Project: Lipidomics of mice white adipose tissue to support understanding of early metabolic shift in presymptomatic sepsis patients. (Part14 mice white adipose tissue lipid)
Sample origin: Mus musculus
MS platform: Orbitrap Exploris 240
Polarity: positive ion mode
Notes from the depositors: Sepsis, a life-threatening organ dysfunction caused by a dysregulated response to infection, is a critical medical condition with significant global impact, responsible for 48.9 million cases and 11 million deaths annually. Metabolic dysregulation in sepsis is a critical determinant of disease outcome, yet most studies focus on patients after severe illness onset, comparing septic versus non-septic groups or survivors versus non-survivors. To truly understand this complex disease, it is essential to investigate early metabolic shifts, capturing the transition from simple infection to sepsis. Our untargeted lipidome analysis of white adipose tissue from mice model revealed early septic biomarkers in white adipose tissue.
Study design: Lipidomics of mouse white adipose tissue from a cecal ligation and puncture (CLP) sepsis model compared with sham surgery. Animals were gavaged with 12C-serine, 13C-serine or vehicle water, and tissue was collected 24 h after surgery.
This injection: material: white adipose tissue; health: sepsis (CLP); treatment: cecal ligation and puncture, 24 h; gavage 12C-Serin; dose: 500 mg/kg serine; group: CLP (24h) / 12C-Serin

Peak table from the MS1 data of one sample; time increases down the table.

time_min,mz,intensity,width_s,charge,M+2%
7.72,832.294,2.3e5,7,-,-
7.72,878.520,1.8e5,8,-,-
7.73,398.762,2.6e5,9,2,-
7.73,833.295,2.1e5,7,1,62
7.73,758.222,1.9e5,14,1,-
7.74,762.581,3.5e5,9,-,-
7.74,917.544,2.0e5,10,-,-
7.77,690.506,3.3e5,9,1,-
7.81,602.425,3.5e5,13,-,-
7.83,608.526,5.4e5,13,1,11
7.83,709.559,1.8e5,9,-,-
7.84,680.525,1.1e6,9,1,15
7.84,622.542,4.0e5,11,1,-
7.84,722.573,1.8e5,9,-,-
7.85,585.449,1.4e6,14,1,9
7.85,563.467,1.7e5,9,-,-
7.86,601.423,1.0e6,13,-,-
7.86,685.481,5.2e5,9,1,-
7.86,728.267,4.3e5,7,1,67
7.86,701.455,3.6e5,9,1,20
7.86,708.556,3.4e5,9,-,-
7.86,545.456,1.8e5,13,-,-
7.87,445.368,2.6e5,18,1,-
7.87,606.510,2.1e5,8,-,-
7.89,618.509,1.8e5,9,1,-
7.90,880.261,2.3e5,9,1,69
7.91,488.434,5.3e5,8,1,-
7.92,452.363,1.1e6,8,1,-
7.92,852.230,4.9e5,7,1,62
7.92,468.336,4.6e5,8,1,-
7.92,788.543,4.4e5,12,-,-
7.92,566.457,3.7e5,7,1,-
7.92,908.295,2.4e5,8,1,71
7.94,806.567,5.3e5,13,1,-
7.94,503.470,2.4e5,10,1,-
7.96,789.545,2.5e5,9,-,-
8.02,630.509,8.2e5,8,1,11
8.02,635.465,4.4e5,7,1,-
8.02,720.554,3.7e5,12,-,-
8.02,658.541,2.0e5,6,1,-
